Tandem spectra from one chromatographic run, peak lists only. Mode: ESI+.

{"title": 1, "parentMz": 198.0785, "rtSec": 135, "Mz": [181.041,179.065,176.981,176.071,174.975,167.064,163.025,154.073,154.052,145.053,138.963,125.055], "i": [338,277,318,999,548,487,999,574,528,896,246,318]}

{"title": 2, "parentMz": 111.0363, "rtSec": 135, "Mz": [99.531,98.707,98.513,97.028,96.006,90.523,88.023], "i": [616,35,282,527,336,575,999]}

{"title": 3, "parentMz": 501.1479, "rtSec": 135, "Mz": [501.154,498.951,472.994,458.326,455.989,454.924,442.816,411.117,403.101,401.817,392.426,373.920,369.974,328.200,312.072,270.062,261.881,191.024], "i": [999,48,48,101,59,41,147,41,47,57,86,61,55,45,66,47,46,41]}

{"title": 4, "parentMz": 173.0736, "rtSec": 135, "Mz": [163.964,156.979,155.041,152.952,109.101,96.993], "i": [193,319,187,638,415,999]}

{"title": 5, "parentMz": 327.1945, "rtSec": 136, "Mz": [309.192,284.182,283.173,265.159,239.149,221.138,195.120,178.116,177.112,134.090,133.085,107.073,90.063,89.081,89.059], "i": [22,50,181,20,138,82,35,61,412,77,999,29,21,28,441]}

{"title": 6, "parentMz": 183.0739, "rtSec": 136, "Mz": [183.077,181.040,177.978,162.062,161.065,159.970,152.062,148.054,145.017,141.958,139.052,131.971,117.035,113.977,108.955,100.995,97.966], "i": [999,15,30,24,283,45,21,36,21,11,142,28,26,17,13,17,12]}

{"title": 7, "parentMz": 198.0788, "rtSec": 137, "Mz": [193.031,182.055,176.070,176.011,174.970,169.067,167.075,162.002,136.117,132.046,119.085], "i": [308,294,999,350,61,350,98,117,415,598,555]}

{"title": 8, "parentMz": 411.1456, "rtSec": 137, "Mz": [402.851,367.153,366.154,365.199,365.149,347.142,331.374,322.119,321.163,321.122,317.844,303.107,292.905,277.092,251.080,233.069,207.051,189.041], "i": [34,46,143,32,999,29,31,32,41,33,29,32,30,59,106,84,43,58]}

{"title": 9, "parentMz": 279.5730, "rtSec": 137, "Mz": [277.076,268.067,261.030,259.064,245.892,239.936,237.062,237.028,204.075,186.083,185.082,178.060,177.005,175.097,169.051,154.057,118.998,117.991], "i": [724,508,262,259,213,203,370,301,180,403,999,239,233,298,239,233,272,236]}

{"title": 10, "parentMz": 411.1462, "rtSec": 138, "Mz": [388.893,367.163,366.151,365.147,341.238,322.126,321.120,317.893,303.112,277.096,259.084,254.892,252.087,251.081,234.067,233.069,207.055,189.043], "i": [53,45,175,999,23,51,91,26,24,101,29,26,32,87,24,132,69,54]}

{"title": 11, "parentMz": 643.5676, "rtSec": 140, "Mz": [627.745,563.771,550.772,528.273,522.767,492.892,489.315,411.001,365.155,187.195,185.008,184.200,184.170,184.086,183.077,169.093], "i": [67,69,180,151,81,82,131,163,111,65,50,59,86,201,999,141]}

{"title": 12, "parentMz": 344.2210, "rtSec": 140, "Mz": [329.204,328.203,327.200,239.147,221.136,177.111,133.085,89.059], "i": [22,124,999,31,51,91,141,61]}

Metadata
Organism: Homo sapiens
Instrument: maXis
Clinical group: healthy
Material: facial skin swab
Method: C18 reverse phase, ESI positive, maXis
Extract: ethanol-water 1:1
Dataset: Shiseido skin samples
Repository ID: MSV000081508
